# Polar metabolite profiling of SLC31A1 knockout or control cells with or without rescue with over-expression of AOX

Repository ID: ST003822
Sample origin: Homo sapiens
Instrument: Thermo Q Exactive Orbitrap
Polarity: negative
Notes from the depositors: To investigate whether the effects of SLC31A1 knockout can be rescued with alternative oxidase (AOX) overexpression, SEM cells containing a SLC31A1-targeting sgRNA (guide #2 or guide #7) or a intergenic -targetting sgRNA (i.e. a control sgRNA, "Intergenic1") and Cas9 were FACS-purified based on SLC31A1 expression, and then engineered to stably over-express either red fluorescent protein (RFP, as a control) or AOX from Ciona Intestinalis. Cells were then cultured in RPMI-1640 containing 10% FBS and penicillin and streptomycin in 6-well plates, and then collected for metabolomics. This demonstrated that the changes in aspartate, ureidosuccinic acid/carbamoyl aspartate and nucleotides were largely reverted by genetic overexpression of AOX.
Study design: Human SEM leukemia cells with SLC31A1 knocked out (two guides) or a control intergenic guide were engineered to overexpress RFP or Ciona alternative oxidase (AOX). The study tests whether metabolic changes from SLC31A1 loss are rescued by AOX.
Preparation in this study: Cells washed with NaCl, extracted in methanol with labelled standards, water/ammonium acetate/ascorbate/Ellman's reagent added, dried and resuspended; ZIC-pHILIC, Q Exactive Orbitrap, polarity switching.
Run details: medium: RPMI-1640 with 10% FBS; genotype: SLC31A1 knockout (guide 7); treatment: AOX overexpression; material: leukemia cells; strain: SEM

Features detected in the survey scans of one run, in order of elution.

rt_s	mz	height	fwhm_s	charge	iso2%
702	217.036	5.6e5	20	1	-
702	186.005	3.8e5	17	-	-
702	261.073	9.2e4	11	-	-
702	304.982	8.6e4	9	-	-
702	328.980	8.1e4	14	-	-
703	213.982	1.5e6	21	-	-
703	293.052	5.8e5	15	1	-
703	124.017	3.8e5	15	-	-
703	125.025	3.1e5	21	-	-
703	391.033	1.6e5	28	-	-
703	390.982	1.2e5	48	-	-
703	539.985	8.3e4	12	-	-
703	306.998	7.7e4	12	-	-
704	320.063	1.5e5	18	-	-
705	513.091	5.4e5	12	1	-
705	123.009	2.1e5	71	-	-
705	347.027	1.9e5	17	1	-
705	211.002	1.8e5	18	-	-
705	512.095	1.2e5	15	-	-
705	118.942	1.1e5	11	-	-
705	460.052	1.1e5	5	-	-
706	257.982	2.1e5	5	-	-
706	122.991	1.1e6	11	-	-
706	362.085	6.3e5	13	-	-
706	365.037	3.5e5	15	-	-
706	78.959	1.8e5	11	-	-
706	350.042	1.7e5	8	-	-
706	261.025	1.6e5	11	-	-
706	362.052	1.6e5	17	-	-
706	251.962	1.1e5	17	-	-
706	363.057	9.1e4	6	-	-
706	459.079	8.7e4	21	-	-
707	482.962	4.8e5	17	-	-
708	197.976	7.0e5	17	-	-
708	351.038	5.0e5	12	1	-
708	151.994	4.6e5	9	-	-
708	153.990	4.4e5	11	-	-
708	449.075	2.7e5	9	-	-
708	312.008	2.0e5	34	-	-
708	511.075	1.9e5	12	-	-
708	504.931	1.4e5	8	-	-
708	172.026	1.1e5	17	-	-
708	379.070	9.3e4	5	-	-
708	361.042	7.6e4	5	-	-
709	313.005	6.5e5	51	-	-
709	233.031	2.1e5	23	-	-
709	448.078	9.3e4	21	-	-
709	439.054	4.5e5	8	-	-
709	197.973	3.0e5	12	-	-
709	318.047	2.9e5	32	-	-
709	154.009	1.7e5	6	-	-
709	290.968	1.5e5	11	-	-
709	214.985	1.4e5	18	-	-
709	198.018	1.2e5	8	-	-
709	150.002	1.2e5	26	-	-
709	347.063	1.2e5	21	-	-
709	403.052	1.2e5	6	-	-
709	101.061	1.1e5	15	-	-
709	438.058	1.1e5	12	-	-
709	229.036	9.6e4	12	-	-
709	449.058	9.2e4	16	-	-
709	553.996	8.8e4	9	-	-
709	246.062	8.4e4	6	-	-
709	553.106	8.0e4	32	-	-
710	458.903	8.7e4	15	1	-
711	125.995	6.6e5	17	-	-
711	244.047	4.7e5	12	1	-
711	154.048	3.1e5	20	-	-
711	154.994	2.9e5	17	-	-
711	123.994	1.6e5	8	-	-
711	229.959	1.5e5	49	-	-
711	109.007	1.5e5	12	-	-
711	165.067	1.0e5	8	-	-
711	134.047	9.3e4	18	-	-
711	114.056	8.6e4	9	-	-
711	180.522	8.1e4	8	-	-
711	297.026	7.4e4	9	-	-
712	197.997	1.2e6	18	-	-
712	197.994	1.0e6	14	-	-
712	125.007	6.4e5	20	-	-
712	154.002	5.6e5	8	-	-
712	198.062	5.1e5	8	-	-
712	107.991	4.2e5	12	-	-
712	138.986	3.2e5	14	-	-
712	351.058	2.3e5	17	-	-
712	167.989	1.4e5	15	-	-
712	305.063	1.4e5	11	-	-
712	153.977	1.2e5	6	-	-
712	463.988	9.7e4	17	-	-
712	171.030	8.1e4	23	-	-
712	112.004	8.0e4	60	-	-
714	294.994	1.4e5	18	-	-
714	108.004	1.7e6	9	-	-
714	89.024	1.4e6	31	-	-
714	136.994	1.3e6	17	1	9
714	198.986	1.1e6	18	-	-
714	110.991	7.9e5	15	-	-
714	135.986	7.7e5	17	-	-
714	168.984	3.1e5	17	-	-
714	139.994	2.4e5	17	-	-
